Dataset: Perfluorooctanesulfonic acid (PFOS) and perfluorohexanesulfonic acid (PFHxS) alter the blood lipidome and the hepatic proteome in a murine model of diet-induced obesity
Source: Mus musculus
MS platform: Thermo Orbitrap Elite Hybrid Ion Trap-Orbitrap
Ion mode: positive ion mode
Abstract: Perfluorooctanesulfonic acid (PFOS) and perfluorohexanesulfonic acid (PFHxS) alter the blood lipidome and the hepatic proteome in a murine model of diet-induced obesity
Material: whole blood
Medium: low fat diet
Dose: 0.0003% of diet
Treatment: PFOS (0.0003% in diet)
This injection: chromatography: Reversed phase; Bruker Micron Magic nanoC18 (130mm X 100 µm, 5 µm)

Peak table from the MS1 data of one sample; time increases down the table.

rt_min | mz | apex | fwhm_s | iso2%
22.37 | 361.199 | 7.6e2 | 45 | -
22.41 | 447.123 | 6.1e3 | 153 | -
22.41 | 435.220 | 4.7e3 | 44 | -
22.41 | 413.238 | 3.1e3 | 24 | -
22.41 | 485.272 | 1.6e3 | 143 | -
22.41 | 441.246 | 1.3e3 | 175 | -
22.41 | 847.450 | 1.2e3 | 24 | -
22.45 | 424.731 | 9.1e2 | 30 | -
22.50 | 471.256 | 1.0e3 | 110 | -
22.50 | 670.151 | 8.7e2 | 127 | -
22.54 | 622.364 | 2.6e3 | 15 | -
22.54 | 499.251 | 2.4e3 | 76 | -
22.54 | 627.319 | 1.8e3 | 16 | -
22.54 | 516.302 | 1.2e3 | 10 | -
22.54 | 605.338 | 1.2e3 | 21 | -
22.59 | 360.175 | 1.7e4 | 13 | -
22.59 | 565.283 | 1.1e4 | 17 | -
22.59 | 521.257 | 8.3e3 | 17 | -
22.59 | 543.301 | 7.9e3 | 17 | -
22.59 | 587.327 | 6.0e3 | 13 | -
22.59 | 499.275 | 5.7e3 | 13 | -
22.59 | 357.698 | 5.3e3 | 10 | -
22.59 | 357.167 | 4.4e3 | 10 | -
22.59 | 477.230 | 2.8e3 | 17 | -
22.59 | 355.220 | 2.2e3 | 15 | -
22.59 | 455.249 | 2.0e3 | 22 | -
22.59 | 560.328 | 1.9e3 | 13 | -
22.59 | 391.194 | 1.9e3 | 22 | -
22.59 | 509.257 | 1.4e3 | 17 | -
22.59 | 504.301 | 1.2e3 | 22 | -
22.62 | 430.888 | 1.6e4 | 19 | -
22.62 | 432.885 | 1.4e4 | 14 | -
22.62 | 648.380 | 1.0e4 | 16 | -
22.62 | 631.353 | 6.6e3 | 16 | -
22.62 | 452.870 | 6.2e3 | 11 | -
22.62 | 454.867 | 3.9e3 | 14 | -
22.62 | 453.344 | 3.4e3 | 16 | -
22.62 | 450.873 | 2.8e3 | 11 | -
22.62 | 475.325 | 2.6e3 | 21 | -
22.62 | 551.218 | 9.9e2 | 107 | -
22.67 | 495.197 | 2.9e3 | 14 | -
22.67 | 473.214 | 2.4e3 | 14 | -
22.67 | 730.826 | 1.0e3 | 53 | -
22.67 | 600.868 | 1.0e3 | 57 | -
22.73 | 657.366 | 2.1e4 | 14 | -
22.73 | 635.385 | 1.8e4 | 14 | -
22.73 | 351.189 | 4.9e3 | 17 | -
22.73 | 525.288 | 3.6e3 | 17 | -
22.73 | 459.280 | 1.9e3 | 14 | -
22.73 | 891.477 | 9.2e2 | 32 | -
22.77 | 886.522 | 1.0e3 | 31 | -
22.77 | 737.417 | 8.7e2 | 26 | -
22.82 | 435.251 | 5.5e3 | 24 | -
22.82 | 457.233 | 5.3e3 | 40 | -
22.82 | 443.765 | 3.5e3 | 28 | -
22.82 | 446.242 | 3.4e3 | 33 | -
22.82 | 497.251 | 3.4e3 | 15 | -
22.82 | 575.392 | 3.3e3 | 20 | -
22.82 | 454.756 | 3.0e3 | 26 | -
22.82 | 463.267 | 2.5e3 | 23 | -
22.82 | 433.158 | 1.5e3 | 17 | -
22.82 | 452.278 | 1.3e3 | 22 | -
22.82 | 455.257 | 8.2e2 | 17 | -
22.88 | 365.136 | 9.7e2 | 157 | -
22.88 | 363.022 | 8.2e2 | 29 | -
22.92 | 534.348 | 3.2e3 | 11 | -
22.92 | 539.304 | 1.3e3 | 14 | -
22.92 | 454.225 | 1.2e3 | 36 | -
22.92 | 530.216 | 1.1e3 | 29 | -
22.95 | 584.858 | 7.8e2 | 36 | -
22.99 | 391.235 | 1.2e3 | 12 | -
22.99 | 516.747 | 7.7e2 | 16 | -
23.06 | 719.406 | 1.9e4 | 14 | 8
23.06 | 647.158 | 5.8e3 | 14 | -
23.06 | 625.176 | 4.1e3 | 14 | -
23.06 | 666.391 | 1.6e3 | 13 | -
23.06 | 671.346 | 1.0e3 | 49 | -
23.06 | 649.364 | 7.6e2 | 22 | -
23.08 | 741.388 | 2.9e4 | 14 | 9
23.08 | 382.189 | 2.2e4 | 14 | -
23.08 | 360.207 | 1.4e4 | 14 | -
23.08 | 371.198 | 1.2e4 | 14 | -
23.08 | 368.720 | 1.1e4 | 14 | -
23.08 | 609.309 | 1.1e4 | 14 | -
23.08 | 565.283 | 1.1e4 | 12 | -
23.08 | 587.327 | 8.7e3 | 14 | -
23.08 | 379.711 | 8.3e3 | 14 | -
23.08 | 543.301 | 8.1e3 | 14 | -
23.08 | 379.180 | 5.2e3 | 11 | -
23.08 | 377.233 | 5.1e3 | 14 | -
23.08 | 521.257 | 4.6e3 | 14 | -
23.08 | 499.275 | 4.1e3 | 14 | -
23.08 | 604.354 | 3.1e3 | 17 | -
23.08 | 560.328 | 2.1e3 | 17 | -
23.08 | 477.231 | 1.8e3 | 12 | -
23.08 | 455.249 | 1.5e3 | 12 | -
23.08 | 516.301 | 8.3e2 | 11 | -
23.13 | 479.246 | 1.2e4 | 21 | -
23.13 | 468.255 | 7.4e3 | 19 | -
23.13 | 465.778 | 7.2e3 | 21 | -
23.13 | 474.291 | 3.3e3 | 17 | -
23.13 | 693.410 | 2.2e3 | 16 | -
23.13 | 930.547 | 1.3e3 | 17 | -
23.13 | 411.145 | 1.0e3 | 11 | -
23.13 | 913.521 | 9.5e2 | 26 | -
23.19 | 696.437 | 2.4e4 | 12 | 9
23.19 | 457.264 | 1.1e4 | 21 | -
23.19 | 701.393 | 9.8e3 | 12 | -
23.19 | 679.411 | 8.4e3 | 12 | -
23.19 | 476.769 | 5.4e3 | 23 | -
23.19 | 569.314 | 3.1e3 | 15 | -
23.19 | 362.191 | 2.7e3 | 12 | -
23.19 | 351.200 | 2.4e3 | 12 | -
23.19 | 547.332 | 2.3e3 | 12 | -
23.19 | 503.306 | 1.8e3 | 15 | -
23.19 | 476.238 | 1.8e3 | 22 | -
23.19 | 548.327 | 1.6e3 | 14 | -
23.19 | 359.183 | 1.4e3 | 15 | -
23.19 | 803.425 | 1.4e3 | 20 | -
23.19 | 935.503 | 9.9e2 | 17 | -
23.19 | 357.236 | 9.7e2 | 14 | -
23.19 | 357.698 | 8.4e2 | 17 | -
23.19 | 463.230 | 8.3e2 | 51 | -
23.23 | 354.197 | 8.5e2 | 31 | -
23.23 | 419.030 | 7.9e2 | 24 | -
23.28 | 483.076 | 1.0e3 | 646 | -
23.28 | 395.080 | 8.4e2 | 48 | -
23.33 | 566.428 | 1.4e3 | 14 | -
23.33 | 538.760 | 1.2e3 | 16 | -
23.33 | 365.121 | 9.6e2 | 9 | -
23.37 | 426.215 | 4.3e3 | 10 | -
23.37 | 455.171 | 2.0e3 | 14 | -
23.37 | 389.062 | 1.9e3 | 48 | -
23.37 | 552.228 | 1.6e3 | 21 | -
23.37 | 385.153 | 9.0e2 | 56 | -
23.37 | 421.259 | 8.8e2 | 12 | -
23.37 | 470.332 | 8.4e2 | 25 | -
23.37 | 608.210 | 8.3e2 | 11 | -
23.39 | 452.881 | 2.1e3 | 35 | -
23.39 | 509.874 | 1.3e3 | 208 | -
23.43 | 513.162 | 1.1e3 | 22 | -
23.43 | 358.070 | 1.0e3 | 38 | -
23.47 | 404.202 | 2.1e4 | 13 | -
23.47 | 479.277 | 1.9e4 | 19 | -
23.47 | 501.260 | 1.9e4 | 19 | -
23.47 | 780.458 | 1.8e4 | 13 | 9
23.47 | 382.220 | 1.4e4 | 13 | -
23.47 | 393.211 | 1.3e4 | 13 | -
23.47 | 390.733 | 1.3e4 | 13 | -
23.47 | 487.791 | 1.2e4 | 21 | -
23.47 | 498.782 | 1.1e4 | 22 | -
23.47 | 490.269 | 1.0e4 | 17 | -
23.47 | 785.413 | 9.5e3 | 13 | -
23.47 | 401.724 | 8.4e3 | 13 | -
23.47 | 413.077 | 8.2e3 | 28 | -
23.47 | 609.309 | 6.8e3 | 16 | -
23.47 | 496.304 | 6.6e3 | 18 | -
23.47 | 763.432 | 6.4e3 | 16 | -
23.47 | 587.327 | 5.2e3 | 16 | -
23.47 | 631.353 | 4.8e3 | 17 | -
23.47 | 399.246 | 4.6e3 | 13 | -
23.47 | 633.142 | 4.2e3 | 16 | -
23.47 | 578.374 | 4.0e3 | 13 | -
23.47 | 543.301 | 3.8e3 | 16 | -
23.47 | 401.193 | 3.4e3 | 18 | -
23.47 | 498.251 | 2.4e3 | 28 | -
23.47 | 432.091 | 2.4e3 | 40 | -
23.47 | 583.329 | 1.8e3 | 9 | -
23.47 | 499.275 | 1.4e3 | 19 | -
23.47 | 759.398 | 1.1e3 | 74 | -
23.47 | 450.114 | 8.5e2 | 101 | -
23.47 | 391.194 | 7.6e2 | 10 | -
23.54 | 611.161 | 2.8e3 | 14 | -
23.54 | 372.319 | 1.0e3 | 30 | -
23.54 | 737.416 | 9.2e2 | 48 | -
23.54 | 439.125 | 8.6e2 | 34 | -
23.60 | 443.141 | 1.7e3 | 592 | -
23.60 | 608.385 | 1.1e3 | 73 | -
23.65 | 740.463 | 7.9e3 | 15 | -
23.65 | 736.432 | 3.9e3 | 17 | -
23.65 | 723.437 | 3.0e3 | 15 | -
23.65 | 362.222 | 2.9e3 | 10 | -
23.65 | 745.419 | 2.6e3 | 17 | -
23.65 | 370.735 | 2.3e3 | 13 | -
23.65 | 472.114 | 2.0e3 | 12 | -
23.65 | 373.213 | 1.6e3 | 10 | -
23.65 | 591.359 | 1.6e3 | 23 | -
23.65 | 381.727 | 1.1e3 | 15 | -
23.65 | 520.333 | 8.1e2 | 26 | -
23.69 | 816.214 | 7.7e2 | 31 | -
23.71 | 481.241 | 2.2e3 | 294 | -
23.71 | 596.132 | 1.9e3 | 651 | -
23.71 | 560.773 | 1.9e3 | 20 | -
23.71 | 574.242 | 1.3e3 | 59 | -
23.71 | 529.072 | 8.0e2 | 106 | -
23.80 | 592.354 | 1.6e3 | 16 | -
23.80 | 558.296 | 1.4e3 | 54 | -
23.80 | 781.442 | 1.3e3 | 63 | -
23.80 | 688.199 | 7.8e2 | 36 | -
23.84 | 501.291 | 2.8e4 | 17 | -
23.84 | 509.804 | 2.1e4 | 17 | -
23.84 | 512.282 | 1.4e4 | 20 | -
23.84 | 520.795 | 1.4e4 | 20 | -
23.84 | 518.317 | 9.0e3 | 22 | -
23.84 | 520.264 | 4.2e3 | 20 | -
23.84 | 825.469 | 1.8e3 | 59 | -
23.88 | 523.273 | 1.6e4 | 22 | -
23.88 | 417.210 | 1.5e3 | 26 | -
23.88 | 549.782 | 1.0e3 | 43 | -
23.88 | 591.260 | 9.0e2 | 15 | -
23.93 | 412.746 | 1.4e4 | 12 | -
23.93 | 404.233 | 1.3e4 | 12 | -
23.93 | 426.215 | 1.2e4 | 15 | -
23.93 | 415.224 | 8.8e3 | 15 | -
23.93 | 423.737 | 6.8e3 | 15 | -
23.93 | 824.484 | 6.7e3 | 12 | -
23.93 | 421.260 | 4.6e3 | 15 | -
23.93 | 631.353 | 3.9e3 | 15 | -
23.93 | 423.206 | 3.8e3 | 10 | -
23.93 | 807.458 | 3.3e3 | 12 | -
23.93 | 697.361 | 3.2e3 | 18 | -
23.93 | 675.379 | 3.1e3 | 20 | -
23.93 | 829.440 | 2.2e3 | 12 | -
23.93 | 692.406 | 2.0e3 | 18 | -
23.97 | 396.130 | 8.1e3 | 45 | 12
24.00 | 622.401 | 4.2e3 | 14 | -
24.00 | 384.235 | 3.4e3 | 14 | -
24.00 | 439.230 | 2.0e3 | 245 | -
24.00 | 605.374 | 1.3e3 | 10 | -
24.05 | 406.217 | 3.8e3 | 14 | -
24.05 | 784.489 | 3.6e3 | 14 | -
24.05 | 392.749 | 2.8e3 | 14 | -
24.05 | 384.207 | 2.6e3 | 39 | -
24.05 | 395.226 | 2.6e3 | 9 | -
24.05 | 403.740 | 2.5e3 | 9 | -
24.05 | 613.340 | 2.1e3 | 14 | -
24.05 | 767.463 | 1.9e3 | 11 | -
24.05 | 403.209 | 1.6e3 | 14 | -
24.05 | 580.308 | 1.4e3 | 27 | -
24.05 | 563.282 | 1.4e3 | 60 | -
24.05 | 635.385 | 1.3e3 | 14 | -
24.05 | 564.359 | 1.0e3 | 12 | -
24.05 | 357.204 | 8.1e2 | 97 | -
24.11 | 582.786 | 1.3e3 | 42 | -
24.11 | 593.777 | 1.1e3 | 42 | -
24.11 | 525.267 | 8.7e2 | 354 | -
24.11 | 389.112 | 8.0e2 | 27 | -
24.16 | 391.209 | 2.6e4 | 22 | -
24.16 | 542.808 | 2.2e4 | 19 | -
24.16 | 534.295 | 2.0e4 | 19 | -
24.16 | 393.225 | 1.2e4 | 52 | -
24.16 | 542.277 | 6.2e3 | 19 | -
24.16 | 467.261 | 4.7e3 | 290 | -
24.16 | 378.119 | 3.7e3 | 51 | -
24.16 | 351.217 | 2.5e3 | 36 | -
24.16 | 596.255 | 2.0e3 | 24 | -
24.16 | 913.521 | 1.9e3 | 58 | -
24.16 | 847.451 | 1.5e3 | 50 | -
24.16 | 591.299 | 1.5e3 | 38 | -
24.16 | 613.273 | 1.4e3 | 20 | -
24.16 | 935.503 | 1.3e3 | 54 | -
24.16 | 655.351 | 1.3e3 | 37 | -
24.16 | 583.309 | 1.1e3 | 278 | -
24.16 | 631.363 | 1.0e3 | 15 | -
24.16 | 870.498 | 9.6e2 | 32 | -
24.16 | 513.267 | 8.4e2 | 51 | -
24.16 | 375.178 | 8.1e2 | 164 | -
24.22 | 540.330 | 1.4e4 | 22 | -
24.22 | 557.293 | 1.8e3 | 108 | -
24.22 | 891.477 | 1.6e3 | 54 | -
24.22 | 567.314 | 1.4e3 | 62 | -
24.22 | 571.795 | 1.3e3 | 60 | -
24.22 | 473.215 | 1.1e3 | 79 | -
24.30 | 434.759 | 1.4e4 | 13 | -
24.30 | 426.246 | 1.2e4 | 13 | -
24.30 | 448.228 | 1.1e4 | 17 | -
24.30 | 437.237 | 9.3e3 | 13 | -
24.30 | 381.188 | 8.7e3 | 47 | -
24.30 | 445.750 | 7.9e3 | 13 | -
24.30 | 443.273 | 5.0e3 | 17 | -
24.30 | 431.092 | 2.7e3 | 81 | -
24.30 | 868.510 | 2.2e3 | 17 | -
24.30 | 851.484 | 1.4e3 | 13 | -
24.30 | 358.070 | 8.6e2 | 22 | -
24.30 | 366.197 | 7.8e2 | 47 | -
24.30 | 395.080 | 7.7e2 | 131 | -
24.37 | 431.225 | 5.3e3 | 16 | -
24.37 | 360.032 | 1.9e3 | 52 | -
24.37 | 602.322 | 1.3e3 | 59 | -
24.37 | 450.873 | 1.1e3 | 22 | -
24.37 | 613.313 | 9.8e2 | 38 | -
24.37 | 372.319 | 9.0e2 | 63 | -
24.37 | 436.879 | 8.7e2 | 17 | -
24.37 | 540.167 | 8.6e2 | 31 | -
24.45 | 414.762 | 4.1e3 | 17 | -
24.45 | 666.427 | 3.1e3 | 13 | -
24.45 | 406.249 | 2.8e3 | 16 | -
24.45 | 604.799 | 2.2e3 | 16 | -
24.45 | 585.295 | 1.8e3 | 26 | -
24.45 | 618.268 | 1.5e3 | 28 | -
24.45 | 593.809 | 1.5e3 | 56 | -
24.45 | 657.367 | 9.3e2 | 38 | -
24.45 | 382.015 | 7.8e2 | 80 | -
24.45 | 642.885 | 7.7e2 | 31 | -
24.52 | 567.299 | 2.8e4 | 21 | -
24.52 | 556.308 | 2.3e4 | 21 | -
24.52 | 564.821 | 2.1e4 | 21 | -
24.52 | 562.343 | 1.5e4 | 21 | -
24.52 | 560.871 | 3.3e3 | 342 | -
24.52 | 645.849 | 2.3e3 | 361 | -
24.52 | 869.495 | 1.6e3 | 76 | -
24.52 | 600.868 | 1.4e3 | 255 | -
24.52 | 635.287 | 1.2e3 | 28 | -
24.52 | 917.799 | 8.3e2 | 74 | -
24.52 | 423.737 | 8.3e2 | 19 | -
24.52 | 413.057 | 7.7e2 | 78 | -
24.56 | 564.290 | 5.8e3 | 21 | -
24.56 | 596.286 | 9.6e2 | 33 | -
24.58 | 469.277 | 1.2e3 | 91 | -
24.58 | 618.830 | 8.6e2 | 38 | -
24.58 | 387.199 | 7.9e2 | 46 | -
24.62 | 383.240 | 1.7e3 | 31 | -
24.62 | 464.894 | 1.1e3 | 93 | -
24.62 | 672.409 | 8.7e2 | 31 | -
24.67 | 456.772 | 1.1e4 | 12 | -
24.67 | 448.259 | 9.7e3 | 12 | -
24.67 | 470.241 | 5.6e3 | 12 | -
24.67 | 467.763 | 4.9e3 | 12 | -
24.70 | 459.250 | 5.2e3 | 12 | -
24.70 | 465.285 | 4.5e3 | 12 | -
24.70 | 467.232 | 1.2e3 | 7 | -
24.70 | 431.891 | 9.4e2 | 75 | -
24.75 | 452.870 | 2.8e3 | 12 | -
24.75 | 615.822 | 1.8e3 | 33 | -
24.75 | 626.813 | 1.6e3 | 31 | -
24.75 | 450.873 | 1.3e3 | 17 | -
24.75 | 637.803 | 1.0e3 | 31 | -
24.75 | 436.879 | 9.0e2 | 15 | -
24.79 | 586.834 | 2.9e4 | 15 | -
24.79 | 589.312 | 2.7e4 | 17 | -
24.79 | 584.356 | 2.0e4 | 15 | -
24.79 | 586.303 | 6.7e3 | 17 | -
24.79 | 428.262 | 3.3e3 | 14 | -
24.79 | 436.775 | 2.9e3 | 14 | -
24.79 | 607.309 | 2.5e3 | 32 | -
24.79 | 624.335 | 1.9e3 | 35 | -
24.79 | 635.326 | 1.8e3 | 30 | -
24.79 | 447.766 | 1.6e3 | 12 | -
24.79 | 957.547 | 1.5e3 | 50 | -
24.79 | 640.281 | 1.4e3 | 44 | -
24.79 | 434.759 | 1.0e3 | 20 | -
24.79 | 979.529 | 9.3e2 | 55 | -
24.85 | 450.243 | 1.7e3 | 15 | -
24.85 | 657.299 | 1.6e3 | 14 | -
24.85 | 467.225 | 8.1e2 | 24 | -
24.85 | 445.750 | 7.8e2 | 19 | -
24.85 | 426.246 | 7.7e2 | 15 | -
24.89 | 696.846 | 2.9e3 | 331 | -
24.89 | 566.888 | 2.6e3 | 379 | -
24.89 | 652.145 | 2.6e3 | 65 | -
24.89 | 515.891 | 2.5e3 | 374 | -
24.89 | 651.866 | 2.0e3 | 400 | -
24.89 | 736.843 | 1.3e3 | 335 | -
24.89 | 690.159 | 1.3e3 | 47 | -
24.89 | 424.897 | 1.2e3 | 278 | -
24.89 | 688.198 | 1.1e3 | 22 | -
24.89 | 594.310 | 9.0e2 | 51 | -
24.96 | 607.810 | 1.3e3 | 49 | -
24.96 | 627.314 | 1.2e3 | 54 | -
24.96 | 618.299 | 9.5e2 | 29 | -
24.96 | 412.093 | 9.2e2 | 23 | -
24.96 | 358.071 | 7.8e2 | 54 | -
25.04 | 478.786 | 6.8e3 | 13 | -
25.04 | 470.272 | 6.0e3 | 13 | -
25.04 | 489.776 | 3.3e3 | 13 | -
25.04 | 481.263 | 2.8e3 | 17 | -
25.04 | 492.254 | 2.8e3 | 15 | -
25.04 | 487.299 | 2.5e3 | 13 | -
25.04 | 648.826 | 2.0e3 | 21 | -
25.04 | 646.348 | 2.0e3 | 35 | -
25.04 | 659.817 | 1.2e3 | 31 | -
25.04 | 657.339 | 1.2e3 | 60 | -
25.04 | 1001.574 | 1.1e3 | 55 | -
25.04 | 616.302 | 9.1e2 | 15 | -
25.09 | 608.847 | 3.0e4 | 18 | -
25.09 | 606.370 | 2.3e4 | 18 | -
25.09 | 611.325 | 2.3e4 | 18 | -
25.09 | 608.316 | 6.7e3 | 18 | -
25.09 | 483.256 | 6.6e3 | 294 | -
25.09 | 629.322 | 2.8e3 | 35 | -
25.09 | 637.835 | 2.0e3 | 35 | -
25.09 | 679.313 | 1.5e3 | 20 | -
25.09 | 651.303 | 7.8e2 | 23 | -
25.14 | 469.779 | 1.3e3 | 11 | -
25.14 | 640.312 | 1.2e3 | 33 | -
25.19 | 458.788 | 3.6e3 | 14 | -
25.19 | 450.275 | 3.3e3 | 14 | -
25.19 | 662.294 | 1.2e3 | 41 | -
25.19 | 517.160 | 7.9e2 | 48 | -
25.23 | 730.826 | 9.8e2 | 273 | -
